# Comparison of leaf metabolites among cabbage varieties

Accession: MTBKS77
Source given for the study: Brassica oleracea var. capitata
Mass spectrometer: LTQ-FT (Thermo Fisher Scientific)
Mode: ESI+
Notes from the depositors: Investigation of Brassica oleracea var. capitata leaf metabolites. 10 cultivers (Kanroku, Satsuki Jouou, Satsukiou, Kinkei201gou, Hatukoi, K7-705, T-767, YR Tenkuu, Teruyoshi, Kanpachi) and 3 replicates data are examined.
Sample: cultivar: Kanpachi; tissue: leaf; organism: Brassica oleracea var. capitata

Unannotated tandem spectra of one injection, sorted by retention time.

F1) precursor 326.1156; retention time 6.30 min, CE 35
127.129 / 3
145.003 / 3
146.140 / 4
162.940 / 5
163.984 / 3
224.152 / 4
254.128 / 10
259.195 / 6
259.942 / 8
268.159 / 27
269.142 / 100
270.236 / 15
271.922 / 25
282.054 / 28
288.950 / 6
289.899 / 72
308.029 / 6

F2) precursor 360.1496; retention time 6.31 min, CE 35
162.984 / 4
180.043 / 8
198.188 / 4
289.007 / 7
324.860 / 100
342.134 / 6
342.946 / 10

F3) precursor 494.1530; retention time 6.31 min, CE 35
152.058 / 100
313.772 / 10
331.672 / 6
476.002 / 11

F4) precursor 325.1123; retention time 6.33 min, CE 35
127.064 / 6
145.043 / 11
162.949 / 13
216.896 / 3
247.059 / 4
253.145 / 7
258.892 / 12
268.149 / 6
271.035 / 28
288.214 / 18
288.860 / 100
307.166 / 7

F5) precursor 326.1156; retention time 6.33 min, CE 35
127.142 / 5
128.022 / 3
146.102 / 4
163.017 / 8
163.986 / 7
224.020 / 3
236.046 / 4
253.981 / 13
260.019 / 7
268.145 / 25
269.171 / 99
270.204 / 19
271.984 / 28
282.044 / 19
289.128 / 13
289.916 / 100
308.086 / 15

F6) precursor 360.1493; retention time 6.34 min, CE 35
180.003 / 7
198.064 / 4
288.888 / 10
324.314 / 13
324.997 / 100
342.287 / 6
342.981 / 17

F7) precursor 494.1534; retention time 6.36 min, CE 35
152.050 / 100
313.880 / 11
331.392 / 7
475.999 / 5

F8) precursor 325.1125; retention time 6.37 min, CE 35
127.074 / 8
144.988 / 10
162.961 / 16
216.901 / 3
223.098 / 5
247.161 / 4
253.022 / 13
258.092 / 4
258.985 / 13
268.166 / 31
269.142 / 10
270.940 / 33
288.128 / 17
288.870 / 100
307.024 / 10

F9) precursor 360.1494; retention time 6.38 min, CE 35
127.167 / 5
145.119 / 4
162.934 / 5
180.161 / 6
198.025 / 4
289.090 / 13
306.893 / 8
324.239 / 24
324.924 / 100
341.975 / 7
342.759 / 47

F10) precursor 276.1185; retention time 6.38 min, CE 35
130.087 / 33
147.087 / 100

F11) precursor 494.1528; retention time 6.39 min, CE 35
152.078 / 100
313.812 / 6

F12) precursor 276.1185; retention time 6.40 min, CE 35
130.083 / 34
147.094 / 100

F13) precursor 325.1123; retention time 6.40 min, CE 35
127.163 / 9
144.953 / 13
163.000 / 19
247.072 / 4
253.141 / 11
258.796 / 13
268.145 / 56
269.131 / 18
271.050 / 29
288.051 / 13
288.860 / 100
306.934 / 8

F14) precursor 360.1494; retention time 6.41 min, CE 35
127.099 / 3
145.020 / 3
163.007 / 5
180.141 / 6
198.149 / 5
258.943 / 4
288.857 / 15
306.887 / 10
324.154 / 17
324.883 / 100
341.971 / 5
342.856 / 57

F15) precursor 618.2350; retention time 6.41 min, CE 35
213.453 / 65
405.105 / 45
416.377 / 100
533.669 / 43

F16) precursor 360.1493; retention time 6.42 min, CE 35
144.913 / 4
162.998 / 5
180.093 / 5
198.091 / 4
258.749 / 4
276.811 / 5
288.964 / 15
307.016 / 7
324.729 / 100
342.124 / 10
342.796 / 47

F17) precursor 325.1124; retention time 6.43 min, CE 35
127.049 / 9
145.063 / 12
163.003 / 18
217.028 / 3
247.116 / 4
253.193 / 6
258.916 / 15
268.159 / 24
269.256 / 12
270.966 / 27
288.017 / 11
288.931 / 100
307.069 / 9

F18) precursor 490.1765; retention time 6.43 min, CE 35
148.143 / 100
310.066 / 3
327.733 / 3

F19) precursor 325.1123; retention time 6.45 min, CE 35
127.157 / 11
145.062 / 15
163.026 / 25
199.057 / 3
223.106 / 3
247.086 / 7
253.041 / 9
258.280 / 3
258.880 / 12
268.160 / 16
269.160 / 13
271.014 / 32
288.255 / 25
288.903 / 100
307.112 / 8

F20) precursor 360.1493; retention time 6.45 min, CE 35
127.154 / 4
145.043 / 4
162.979 / 4
180.111 / 6
198.135 / 5
276.890 / 3
289.030 / 8
306.965 / 8
324.819 / 100
342.285 / 13
342.908 / 37

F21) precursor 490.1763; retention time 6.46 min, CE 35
148.039 / 100
310.151 / 4
325.019 / 3

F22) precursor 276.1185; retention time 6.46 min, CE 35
130.109 / 34
147.186 / 100

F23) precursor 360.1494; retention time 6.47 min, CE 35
144.981 / 4
163.070 / 5
180.121 / 6
198.055 / 6
289.049 / 12
306.969 / 10
324.264 / 24
324.902 / 100
342.291 / 7
342.958 / 57

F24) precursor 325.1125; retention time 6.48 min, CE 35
127.120 / 10
145.022 / 13
162.933 / 23
222.976 / 4
247.158 / 4
253.088 / 9
258.806 / 16
268.174 / 39
269.182 / 14
271.099 / 30
288.234 / 28
288.984 / 100
307.115 / 7

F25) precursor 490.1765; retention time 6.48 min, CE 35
148.098 / 100
309.942 / 6
324.667 / 3
327.747 / 3

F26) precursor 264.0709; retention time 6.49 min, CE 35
200.082 / 4
228.067 / 22
246.007 / 100

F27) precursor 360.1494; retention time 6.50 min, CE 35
144.999 / 6
162.960 / 7
180.113 / 8
198.143 / 5
258.796 / 4
276.785 / 7
288.301 / 4
288.996 / 15
306.192 / 8
306.867 / 10
324.369 / 38
324.989 / 100
342.306 / 18
342.922 / 51

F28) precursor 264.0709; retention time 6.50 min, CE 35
200.145 / 4
228.046 / 21
246.037 / 100

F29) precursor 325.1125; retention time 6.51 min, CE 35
127.122 / 9
145.063 / 12
163.058 / 21
217.013 / 3
223.141 / 3
247.040 / 3
253.181 / 6
258.834 / 11
268.166 / 100
269.151 / 30
271.011 / 28
288.321 / 24
288.932 / 74
306.972 / 10

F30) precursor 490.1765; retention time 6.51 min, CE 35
148.166 / 100
309.741 / 7
327.984 / 3

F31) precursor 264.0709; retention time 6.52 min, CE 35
228.069 / 22
246.074 / 100

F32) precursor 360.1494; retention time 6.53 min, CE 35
127.120 / 5
145.015 / 4
163.009 / 4
180.051 / 6
198.164 / 5
258.917 / 4
276.900 / 6
288.960 / 12
306.884 / 12
324.128 / 21
324.876 / 100
342.100 / 6
342.771 / 53

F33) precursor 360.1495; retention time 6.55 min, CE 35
127.141 / 4
163.189 / 3
180.122 / 7
198.076 / 6
258.895 / 4
276.796 / 3
289.023 / 14
306.786 / 11
324.185 / 26
324.909 / 100
342.691 / 62

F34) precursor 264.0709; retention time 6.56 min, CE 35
228.125 / 20
246.047 / 100

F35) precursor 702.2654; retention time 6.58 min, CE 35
456.208 / 20
459.022 / 38
503.441 / 21
522.026 / 71
539.889 / 100
634.359 / 33
641.598 / 56
684.169 / 96
685.112 / 34

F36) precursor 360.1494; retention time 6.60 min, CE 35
145.063 / 3
163.038 / 5
180.089 / 8
198.129 / 7
258.795 / 4
289.098 / 8
306.964 / 7
324.248 / 13
324.879 / 100
342.145 / 11
342.919 / 44

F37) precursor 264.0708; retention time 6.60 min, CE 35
200.171 / 4
228.029 / 20
246.018 / 100

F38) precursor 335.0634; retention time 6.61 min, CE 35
123.132 / 100

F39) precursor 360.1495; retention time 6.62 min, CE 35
127.101 / 4
145.089 / 3
163.079 / 6
180.028 / 11
198.103 / 7
288.216 / 3
288.974 / 11
306.857 / 10
324.146 / 20
324.874 / 100
342.194 / 18
342.853 / 42

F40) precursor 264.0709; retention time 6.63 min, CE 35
200.117 / 4
228.055 / 22
245.996 / 100

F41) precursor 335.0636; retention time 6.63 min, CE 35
123.107 / 100

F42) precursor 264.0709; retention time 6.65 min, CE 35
200.162 / 4
228.200 / 23
246.053 / 100

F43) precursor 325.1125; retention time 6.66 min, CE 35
268.198 / 100
269.268 / 34
270.961 / 3
288.985 / 9
307.059 / 4

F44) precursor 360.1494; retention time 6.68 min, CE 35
145.100 / 3
162.997 / 7
180.154 / 11
198.160 / 10
288.935 / 10
324.801 / 100
342.780 / 56

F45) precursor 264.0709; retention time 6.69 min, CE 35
200.173 / 10
218.164 / 4
228.128 / 33
246.073 / 100

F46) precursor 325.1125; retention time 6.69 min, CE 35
147.099 / 5
212.104 / 4
268.192 / 100
269.273 / 30
271.133 / 3
288.841 / 10
306.943 / 6

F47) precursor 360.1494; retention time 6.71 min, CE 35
127.100 / 4
145.044 / 4
162.945 / 4
180.155 / 9
189.138 / 3
198.087 / 8
288.826 / 10
307.009 / 8
324.802 / 100
342.110 / 13
342.898 / 45

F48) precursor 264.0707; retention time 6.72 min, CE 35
198.139 / 4
200.156 / 12
216.010 / 4
218.176 / 5
227.964 / 25
246.005 / 100

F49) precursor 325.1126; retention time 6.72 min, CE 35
147.184 / 6
212.149 / 4
268.146 / 100
269.223 / 28
288.839 / 10
307.109 / 6

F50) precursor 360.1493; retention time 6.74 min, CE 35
145.018 / 8
162.960 / 5
180.168 / 8
189.120 / 4
198.144 / 11
258.766 / 5
288.840 / 22
324.291 / 29
324.970 / 100
342.760 / 69

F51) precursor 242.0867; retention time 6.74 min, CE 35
152.125 / 14
156.198 / 12
180.155 / 34
189.015 / 13
198.059 / 86
206.259 / 6
206.876 / 10
224.038 / 100
224.994 / 42

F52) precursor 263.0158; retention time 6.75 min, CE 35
130.134 / 9
147.127 / 15
148.074 / 3
185.225 / 6
199.021 / 4
203.123 / 6
217.061 / 12
227.010 / 23
228.183 / 6
245.104 / 100
246.212 / 3

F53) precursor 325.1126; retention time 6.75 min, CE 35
147.157 / 4
212.144 / 4
268.135 / 100
269.189 / 32
271.016 / 4
288.798 / 14
306.958 / 8

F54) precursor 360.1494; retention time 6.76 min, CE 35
162.999 / 4
180.142 / 7
198.006 / 6
276.158 / 3
288.831 / 11
306.810 / 7
324.761 / 100
342.143 / 11
342.951 / 35

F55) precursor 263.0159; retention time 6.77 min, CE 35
133.848 / 6
185.129 / 6
199.170 / 6
203.130 / 6
209.103 / 4
217.127 / 20
226.995 / 36
228.133 / 17
245.110 / 100

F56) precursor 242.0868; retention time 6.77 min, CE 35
152.150 / 11
156.205 / 11
180.161 / 26
188.953 / 15
198.187 / 59
206.221 / 5
206.995 / 9
224.072 / 100
224.995 / 38

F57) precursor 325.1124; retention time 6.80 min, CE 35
268.157 / 100
269.157 / 34
288.747 / 11
306.952 / 6

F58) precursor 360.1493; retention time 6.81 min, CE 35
136.109 / 33
145.072 / 4
163.035 / 7
180.154 / 8
198.091 / 7
227.104 / 4
288.788 / 9
324.828 / 100
342.206 / 20
342.987 / 28

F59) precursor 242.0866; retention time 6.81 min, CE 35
152.131 / 11
180.152 / 22
188.999 / 14
198.160 / 47
206.821 / 15
224.046 / 100
224.984 / 36

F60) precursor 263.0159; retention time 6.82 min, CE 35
134.091 / 9
148.158 / 9
172.017 / 4
185.103 / 6
199.131 / 9
203.086 / 4
217.099 / 41
227.000 / 35
228.077 / 18
245.052 / 100
246.083 / 4

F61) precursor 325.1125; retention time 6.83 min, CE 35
212.223 / 4
213.088 / 3
268.157 / 100
269.174 / 28
288.791 / 4
306.941 / 4

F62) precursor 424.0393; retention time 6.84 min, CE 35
179.209 / 26
194.999 / 17
252.317 / 23
277.979 / 34
293.714 / 15
295.330 / 62
304.221 / 31
308.215 / 74
341.788 / 15
343.675 / 69
353.112 / 22
355.993 / 64
379.938 / 39
387.167 / 48
406.200 / 86
407.485 / 86
410.399 / 22
411.053 / 100

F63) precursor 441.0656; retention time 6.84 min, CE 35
179.134 / 4
190.902 / 3
312.090 / 100
343.731 / 14
423.145 / 28
423.840 / 22

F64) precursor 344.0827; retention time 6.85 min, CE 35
118.058 / 30
132.139 / 8
182.014 / 100
311.001 / 16

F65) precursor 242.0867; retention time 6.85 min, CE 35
88.090 / 8
152.161 / 27
156.078 / 15
180.194 / 31
189.060 / 19
198.176 / 91
207.006 / 12
224.012 / 100
224.845 / 49

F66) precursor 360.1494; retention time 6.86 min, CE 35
129.133 / 8
136.069 / 56
197.941 / 50
214.216 / 10
224.138 / 15
226.154 / 69
227.184 / 43
231.151 / 28
244.199 / 44
269.994 / 36
301.008 / 33
302.314 / 14
310.163 / 10
325.187 / 27
341.240 / 33
342.192 / 100
343.060 / 42
351.109 / 26

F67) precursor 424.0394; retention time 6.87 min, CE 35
149.948 / 45
225.216 / 34
261.262 / 37
277.862 / 51
291.220 / 68
309.028 / 40
321.209 / 36
343.931 / 100
406.441 / 74

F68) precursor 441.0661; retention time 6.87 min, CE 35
181.058 / 37
185.056 / 30
193.167 / 16
245.107 / 10
264.847 / 26
312.115 / 91
344.077 / 17
346.410 / 22
356.258 / 24
365.996 / 20
395.362 / 84
397.163 / 41
423.048 / 100
423.672 / 90

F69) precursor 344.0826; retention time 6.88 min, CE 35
132.092 / 9
182.011 / 100
311.112 / 15
326.212 / 3

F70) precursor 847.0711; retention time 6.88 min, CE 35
309.382 / 33
421.321 / 54
423.203 / 34
424.215 / 36
487.346 / 78
497.040 / 21
538.387 / 32
557.615 / 25
561.344 / 33
614.218 / 40
680.425 / 56
685.285 / 13
748.645 / 100
750.056 / 75
772.135 / 52
786.674 / 46
811.136 / 25
829.548 / 27

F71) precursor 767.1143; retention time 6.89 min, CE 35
344.175 / 100
555.981 / 87
563.976 / 12
629.088 / 16
649.300 / 25
652.993 / 8

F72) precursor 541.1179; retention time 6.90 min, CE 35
182.223 / 25
241.905 / 4
247.158 / 9
298.912 / 21
310.674 / 6
339.239 / 60
339.976 / 8
343.390 / 15
343.998 / 91
371.922 / 11
378.765 / 35
379.450 / 8
386.371 / 36
408.228 / 7
423.813 / 12
460.549 / 100
522.966 / 3
523.686 / 14

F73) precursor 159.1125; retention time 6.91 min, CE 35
97.134 / 4
100.040 / 9
102.097 / 4
113.154 / 11
116.111 / 3
127.096 / 9
131.105 / 8
141.096 / 100
142.038 / 11

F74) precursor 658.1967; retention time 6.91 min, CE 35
299.242 / 31
391.869 / 18
415.994 / 23
478.034 / 68
568.807 / 100
